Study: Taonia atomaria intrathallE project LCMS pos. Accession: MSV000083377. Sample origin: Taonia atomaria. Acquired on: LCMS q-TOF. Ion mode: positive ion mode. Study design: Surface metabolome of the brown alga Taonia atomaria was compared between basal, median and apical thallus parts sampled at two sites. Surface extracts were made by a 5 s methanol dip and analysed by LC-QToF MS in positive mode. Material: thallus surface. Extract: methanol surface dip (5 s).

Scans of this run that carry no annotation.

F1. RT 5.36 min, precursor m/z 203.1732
67.0536; 20.4 / 69.0699; 44.9 / 79.0544; 29.7 / 81.0701; 86.0 / 91.0547; 20.7
93.0700; 35.2 / 95.0851; 48.9 / 105.0700; 73.0 / 106.9921; 16.0 / 107.0850; 26.7
109.1006; 29.6 / 119.0854; 60.7 / 121.1012; 85.0 / 131.0858; 15.7 / 133.1011; 64.8
145.1011; 20.5 / 147.1165; 100.0 / 149.1340; 15.3 / 159.1164; 28.6 / 160.1246; 28.7
161.1317; 39.9 / 184.9684; 16.7

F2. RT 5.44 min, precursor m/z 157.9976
56.9646; 73.9 / 58.0650; 100.0 / 70.0643; 9.3 / 72.0799; 21.1 / 72.9371; 11.6
78.9974; 8.5 / 83.0495; 11.2 / 84.9603; 7.5 / 85.0666; 9.3 / 95.0859; 13.4
97.0069; 31.0 / 97.0649; 9.5 / 97.9914; 16.2 / 104.0303; 7.4 / 106.9919; 20.3
115.0326; 11.7 / 116.0612; 9.0 / 116.9753; 32.8 / 125.0019; 53.2 / 131.9738; 11.4
134.0108; 10.9 / 148.0176; 9.5

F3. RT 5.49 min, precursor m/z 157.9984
56.9644; 100.0 / 57.0700; 35.1 / 58.0648; 57.5 / 72.0809; 13.4 / 72.9369; 13.5
72.9853; 9.9 / 78.9967; 8.2 / 85.0648; 8.4 / 95.0860; 22.4 / 97.0076; 42.3
97.9910; 12.2 / 102.0914; 12.6 / 106.9926; 20.7 / 113.0370; 13.8 / 116.9760; 31.6
119.0843; 8.6 / 120.0235; 19.8 / 122.0411; 8.5 / 125.0027; 62.6 / 128.0177; 10.8
131.9739; 25.2 / 148.0186; 20.9

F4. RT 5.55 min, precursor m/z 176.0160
63.0022; 4.1 / 72.9862; 6.6 / 78.9969; 23.1 / 88.9815; 6.8 / 97.0076; 56.3
106.9917; 100.0 / 116.9764; 75.4 / 120.0233; 6.7 / 125.0022; 77.2 / 130.0074; 9.2
134.9871; 4.2 / 148.0179; 35.1 / 152.9964; 6.4 / 158.0029; 6.2 / 176.0132; 6.5

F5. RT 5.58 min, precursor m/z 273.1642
67.0544; 8.0 / 69.0700; 6.6 / 81.0694; 11.7 / 93.0691; 4.6 / 95.0858; 9.1
107.0854; 6.6 / 109.1008; 7.1 / 119.0858; 5.5 / 123.1165; 7.7 / 128.9504; 10.8
135.1172; 7.1 / 163.1471; 4.5 / 189.1650; 5.7 / 194.9402; 5.4 / 199.9862; 4.5
216.9411; 11.8 / 230.9924; 5.1 / 234.9518; 39.5 / 252.9635; 8.7 / 257.9673; 6.9
271.1520; 13.0 / 273.1669; 100.0

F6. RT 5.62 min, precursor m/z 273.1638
57.0693; 6.1 / 69.0697; 6.1 / 81.0695; 4.5 / 93.0704; 6.1 / 95.0853; 11.7
107.0852; 5.2 / 121.1005; 5.8 / 128.9505; 6.2 / 133.1010; 5.1 / 135.1169; 3.7
146.9609; 6.6 / 149.1324; 6.8 / 161.1321; 3.6 / 175.1490; 4.7 / 176.9727; 4.4
198.9303; 4.3 / 216.9420; 4.3 / 234.9520; 28.0 / 252.9636; 12.0 / 257.9679; 6.2
271.1523; 11.9 / 273.1673; 100.0

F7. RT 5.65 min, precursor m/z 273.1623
57.0697; 12.6 / 69.0693; 22.7 / 81.0698; 23.4 / 93.0713; 16.2 / 107.0855; 17.3
123.1164; 17.1 / 128.9505; 25.2 / 133.1010; 11.9 / 146.9601; 17.9 / 147.1182; 19.9
149.1332; 17.5 / 161.1329; 19.3 / 176.9733; 23.3 / 198.9316; 25.5 / 201.1637; 13.4
216.9421; 36.6 / 224.9286; 11.8 / 231.0353; 11.6 / 234.9520; 100.0 / 252.9625; 39.3
257.9669; 29.2 / 271.1505; 58.7

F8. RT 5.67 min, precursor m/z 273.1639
57.0699; 4.0 / 69.0703; 6.0 / 81.0698; 5.9 / 95.0854; 3.2 / 109.1011; 6.0
123.1171; 3.6 / 128.9503; 3.9 / 137.1317; 2.9 / 146.9611; 8.0 / 147.1168; 2.9
149.1328; 3.6 / 161.1331; 2.8 / 163.1475; 3.3 / 198.9317; 2.4 / 216.9407; 10.8
224.9272; 2.7 / 229.0249; 3.0 / 234.9528; 12.5 / 252.9623; 4.5 / 257.9682; 6.7
271.1516; 11.8 / 273.1674; 100.0

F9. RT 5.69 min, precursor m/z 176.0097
63.0017; 4.2 / 72.9864; 4.5 / 78.9970; 24.5 / 97.0077; 58.8 / 106.9917; 100.0
116.9759; 69.3 / 120.0233; 8.0 / 125.0025; 87.8 / 130.0078; 10.0 / 134.9863; 4.9
148.0187; 36.9 / 152.9969; 5.3 / 158.0028; 4.9 / 176.0127; 9.0

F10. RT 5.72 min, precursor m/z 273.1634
69.0702; 2.5 / 79.0538; 2.7 / 81.0700; 3.7 / 95.0849; 6.9 / 107.0859; 2.2
109.1012; 6.2 / 123.1170; 2.6 / 128.9510; 2.6 / 133.1016; 2.7 / 146.9609; 3.5
147.1164; 2.4 / 149.1326; 3.2 / 161.1330; 2.1 / 163.1472; 2.9 / 198.9300; 3.3
216.9407; 6.9 / 224.9256; 2.8 / 234.9505; 16.9 / 252.9616; 6.2 / 257.9660; 2.3
271.1516; 12.2 / 273.1673; 100.0

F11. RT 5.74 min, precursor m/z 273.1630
69.0697; 30.2 / 81.0685; 30.3 / 93.0699; 19.3 / 95.0854; 34.5 / 109.1011; 15.5
128.9503; 14.0 / 133.1011; 26.7 / 135.1167; 25.4 / 147.1170; 14.9 / 153.9555; 22.5
157.0999; 13.9 / 159.1163; 14.7 / 163.1485; 17.1 / 187.1471; 14.4 / 198.9302; 17.1
212.9637; 13.2 / 216.9411; 43.5 / 224.9283; 17.5 / 234.9527; 100.0 / 252.9613; 33.3
257.9677; 30.1 / 271.1516; 78.7

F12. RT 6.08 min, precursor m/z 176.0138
63.0023; 4.9 / 72.9864; 4.9 / 78.9969; 25.8 / 88.9815; 5.5 / 97.0077; 67.6
106.9917; 100.0 / 116.9760; 86.1 / 120.0236; 10.9 / 125.0022; 95.1 / 130.0074; 10.0
134.9867; 4.0 / 143.0128; 5.6 / 148.0182; 47.2 / 152.9973; 7.1 / 158.0027; 7.5
171.0349; 4.4 / 176.0139; 9.1

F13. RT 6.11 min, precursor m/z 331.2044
81.0694; 1.2 / 91.0537; 1.4 / 95.0863; 1.6 / 98.9840; 16.0 / 105.0335; 1.2
108.0981; 0.9 / 109.1012; 2.4 / 116.9954; 1.6 / 119.0852; 1.4 / 120.0921; 2.0
121.0974; 0.9 / 135.1178; 1.2 / 149.0233; 7.9 / 161.1322; 1.3 / 167.0338; 1.2
237.1254; 1.0 / 254.9330; 1.0 / 288.9966; 1.9 / 291.1602; 0.9 / 294.9189; 1.0
329.1948; 1.9 / 331.2089; 100.0

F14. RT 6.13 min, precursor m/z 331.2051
69.0687; 1.2 / 71.0869; 0.7 / 80.9731; 1.0 / 81.0695; 1.5 / 98.9838; 15.6
102.9683; 0.7 / 105.0712; 0.7 / 109.0906; 0.7 / 109.1007; 0.9 / 120.0934; 1.9
149.0245; 6.4 / 149.1233; 1.2 / 159.1158; 0.8 / 161.1323; 0.7 / 167.0347; 1.5
271.1517; 0.8 / 282.8850; 1.1 / 289.1785; 0.7 / 289.2163; 0.9 / 329.1728; 0.7
329.1968; 2.0 / 331.2093; 100.0

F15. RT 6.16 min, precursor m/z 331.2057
81.0688; 0.6 / 83.0492; 0.7 / 98.9842; 10.5 / 109.1018; 0.6 / 120.0929; 2.3
135.1170; 1.0 / 147.1156; 0.9 / 148.1240; 1.1 / 149.0239; 5.8 / 157.1008; 0.7
161.1315; 1.1 / 215.0194; 0.7 / 222.9631; 0.8 / 246.8632; 0.8 / 246.9953; 0.7
258.8655; 0.7 / 261.0936; 0.7 / 273.1658; 0.8 / 289.1758; 0.8 / 329.1568; 1.4
329.1935; 3.4 / 331.2092; 100.0

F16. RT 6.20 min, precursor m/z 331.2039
46.0649; 9.2 / 79.0548; 10.1 / 95.0843; 7.1 / 98.0976; 6.8 / 98.9841; 100.0
120.0923; 6.7 / 125.0956; 6.2 / 134.1085; 6.4 / 137.1319; 5.9 / 148.1246; 8.3
149.0242; 42.2 / 150.0266; 12.3 / 159.1180; 8.0 / 173.1331; 7.6 / 175.1450; 6.8
206.9170; 5.8 / 228.8741; 5.8 / 271.2382; 7.0 / 288.9963; 7.0 / 289.1813; 10.7
291.1578; 8.4 / 329.1934; 89.2

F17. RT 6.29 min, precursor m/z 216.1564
69.0697; 18.7 / 78.9975; 7.5 / 79.0543; 11.0 / 93.0697; 11.2 / 95.0854; 10.7
97.0072; 13.7 / 97.0653; 8.1 / 106.9920; 91.4 / 107.0857; 11.7 / 111.0803; 8.1
116.9763; 71.4 / 125.0025; 100.0 / 130.0082; 12.0 / 131.9289; 7.5 / 133.9269; 9.3
135.1168; 21.1 / 148.0181; 30.9 / 152.1438; 13.9 / 153.1280; 9.4 / 158.0027; 90.7
169.9493; 7.3 / 176.0134; 83.5

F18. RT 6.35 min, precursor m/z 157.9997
55.0537; 9.4 / 56.9648; 32.0 / 57.0692; 10.9 / 58.0649; 100.0 / 72.0802; 11.9
81.0699; 10.9 / 85.0644; 13.4 / 95.0861; 9.3 / 97.0073; 68.9 / 106.9920; 28.4
108.9566; 8.2 / 115.9632; 15.1 / 116.9746; 22.9 / 117.0696; 11.0 / 117.9596; 10.3
120.0227; 12.9 / 123.1170; 9.6 / 125.0023; 47.1 / 133.9738; 10.1 / 135.9691; 12.8
148.0169; 17.8 / 156.0824; 8.5

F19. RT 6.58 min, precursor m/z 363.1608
57.0698; 5.1 / 69.0329; 100.0 / 77.0422; 4.3 / 79.0544; 5.6 / 81.0695; 5.5
87.0442; 44.1 / 93.0697; 4.1 / 95.0850; 8.5 / 105.0542; 11.7 / 123.1171; 4.5
129.1046; 4.1 / 155.0699; 7.3 / 156.0738; 4.8 / 165.1290; 5.1 / 173.0816; 7.7
215.0478; 5.9 / 261.1547; 4.1 / 267.2140; 5.2 / 291.0063; 4.1 / 305.1203; 4.2
361.1992; 6.5 / 361.2173; 4.1

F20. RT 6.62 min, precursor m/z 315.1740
46.0654; 5.3 / 57.0673; 5.8 / 67.0532; 4.7 / 86.0961; 5.0 / 121.1011; 4.3
133.0996; 5.8 / 149.1324; 5.4 / 153.0910; 5.3 / 165.0894; 4.2 / 198.1533; 4.1
216.9039; 5.8 / 224.9283; 7.0 / 228.9599; 6.0 / 231.0359; 4.3 / 234.9119; 4.8
255.1556; 9.4 / 257.0154; 4.2 / 257.9286; 4.1 / 273.1478; 4.8 / 275.1626; 17.5
313.2335; 6.3 / 315.1772; 100.0

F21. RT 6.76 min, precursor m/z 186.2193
46.0653; 16.7 / 55.0536; 7.6 / 57.0332; 3.1 / 57.0691; 4.7 / 67.0545; 3.9
69.0695; 1.9 / 71.0491; 4.3 / 71.0860; 2.7 / 81.0701; 5.0 / 84.9598; 17.4
102.9705; 4.0 / 105.0698; 2.2 / 120.9820; 3.1 / 123.1169; 3.1 / 125.9869; 2.7
130.0081; 2.3 / 131.9727; 4.0 / 132.9733; 2.2 / 136.0335; 2.1 / 138.9904; 7.2
144.0001; 2.1 / 186.2210; 100.0

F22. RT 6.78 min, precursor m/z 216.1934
55.0542; 30.3 / 57.0695; 12.5 / 69.0698; 27.1 / 78.9973; 7.3 / 79.0544; 6.3
81.0695; 18.4 / 83.0853; 27.7 / 95.0857; 8.1 / 97.0076; 14.9 / 97.1015; 10.9
106.9923; 54.4 / 107.0848; 14.9 / 116.9763; 58.3 / 121.1027; 6.4 / 125.0024; 100.0
130.0081; 11.2 / 143.0126; 6.6 / 148.0185; 32.0 / 158.0030; 71.5 / 169.9508; 7.8
176.0137; 84.8 / 199.0296; 8.9

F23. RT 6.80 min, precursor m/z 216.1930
55.0540; 24.5 / 57.0695; 9.8 / 69.0698; 27.3 / 78.9962; 7.5 / 81.0697; 20.4
83.0490; 8.0 / 83.0851; 21.0 / 95.0851; 11.1 / 97.0077; 15.1 / 106.9917; 80.1
107.0858; 8.6 / 116.9762; 62.9 / 125.0023; 84.8 / 130.0077; 9.5 / 132.0033; 8.9
134.9855; 6.8 / 148.0185; 38.4 / 152.9970; 7.2 / 158.0029; 100.0 / 169.9499; 12.1
176.0130; 79.5 / 199.0304; 7.5

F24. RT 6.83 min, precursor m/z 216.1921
55.0541; 11.5 / 69.0699; 14.2 / 71.0852; 8.4 / 78.9976; 10.9 / 79.0551; 7.0
81.0698; 19.6 / 83.0850; 29.2 / 93.0702; 8.6 / 95.0848; 7.1 / 97.0077; 14.6
97.1008; 13.8 / 106.9918; 78.2 / 109.1011; 9.5 / 116.9762; 61.6 / 125.0026; 89.1
130.0074; 13.2 / 131.9303; 10.6 / 133.9263; 7.8 / 148.0186; 34.8 / 158.0034; 85.1
167.9507; 8.6 / 176.0142; 100.0

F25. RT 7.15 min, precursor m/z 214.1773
55.0548; 12.9 / 67.0538; 23.7 / 69.0699; 25.9 / 81.0697; 54.8 / 83.0851; 17.4
84.9594; 37.4 / 95.0856; 100.0 / 106.9917; 30.5 / 109.1005; 17.3 / 116.9764; 20.0
125.0021; 46.3 / 131.9297; 21.6 / 138.9914; 19.8 / 140.0677; 18.4 / 148.0184; 26.2
149.0729; 15.1 / 149.9408; 14.9 / 158.0031; 42.6 / 158.0769; 35.9 / 167.0836; 28.4
167.9513; 15.8 / 176.0140; 39.3

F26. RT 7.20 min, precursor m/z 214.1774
55.0543; 20.7 / 67.0545; 43.8 / 69.0696; 27.9 / 79.0541; 16.5 / 81.0697; 51.3
84.9593; 56.4 / 95.0855; 84.2 / 106.9915; 56.0 / 109.1013; 23.3 / 116.9770; 44.7
125.0030; 37.7 / 131.0614; 34.5 / 131.9294; 42.0 / 138.9910; 21.0 / 148.0195; 24.8
149.0711; 30.2 / 158.0032; 59.8 / 158.0771; 43.7 / 167.0822; 54.0 / 167.9498; 26.5
176.0139; 100.0 / 181.0931; 17.4

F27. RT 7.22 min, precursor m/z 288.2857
46.0652; 11.8 / 55.0545; 11.9 / 56.0496; 12.8 / 57.0695; 23.5 / 71.0853; 18.6
74.0618; 9.0 / 81.0698; 11.8 / 83.0846; 8.9 / 88.0752; 17.2 / 93.0703; 9.2
106.0869; 44.1 / 107.0855; 8.2 / 109.1008; 9.7 / 122.0812; 8.2 / 123.1183; 11.2
163.1462; 9.0 / 197.0803; 9.8 / 203.1230; 9.0 / 242.2473; 100.0 / 243.2507; 13.8
247.1685; 9.2 / 288.2894; 52.4

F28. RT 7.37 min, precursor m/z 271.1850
57.0695; 32.1 / 69.0699; 20.8 / 81.0695; 39.1 / 83.0493; 17.9 / 95.0858; 22.1
109.1007; 23.5 / 119.0857; 18.5 / 121.1011; 16.2 / 123.1161; 14.0 / 128.9503; 20.2
133.1008; 22.9 / 135.1172; 16.9 / 137.0950; 12.3 / 146.9615; 19.5 / 147.1170; 15.4
149.1324; 23.9 / 158.9608; 17.1 / 159.1160; 16.4 / 161.1330; 16.4 / 189.1628; 16.6
269.2252; 12.0 / 271.1882; 100.0

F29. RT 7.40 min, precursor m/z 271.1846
67.0542; 6.8 / 69.0704; 10.3 / 81.0698; 20.9 / 91.0543; 6.0 / 95.0855; 37.1
105.0698; 7.5 / 107.0849; 13.8 / 109.1008; 15.5 / 121.1011; 22.0 / 123.1170; 12.1
128.9506; 10.3 / 135.1169; 10.0 / 146.9612; 19.0 / 147.1177; 9.2 / 153.9563; 9.6
159.1177; 8.7 / 161.1317; 6.8 / 163.1474; 6.5 / 175.1480; 10.3 / 189.1643; 6.1
228.2287; 6.9 / 271.1884; 100.0

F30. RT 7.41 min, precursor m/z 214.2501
57.0697; 25.0 / 81.0696; 20.8 / 84.9596; 37.0 / 106.9921; 33.7 / 116.9761; 21.5
125.0023; 24.7 / 131.9297; 38.1 / 138.9911; 26.7 / 140.0667; 44.3 / 149.0721; 20.2
149.9399; 19.8 / 150.0146; 17.8 / 158.0024; 38.3 / 158.0772; 90.0 / 159.0771; 29.0
162.0068; 23.0 / 167.0830; 42.3 / 169.9507; 17.2 / 170.0869; 20.4 / 176.0134; 50.0
181.0931; 20.6 / 214.2529; 100.0
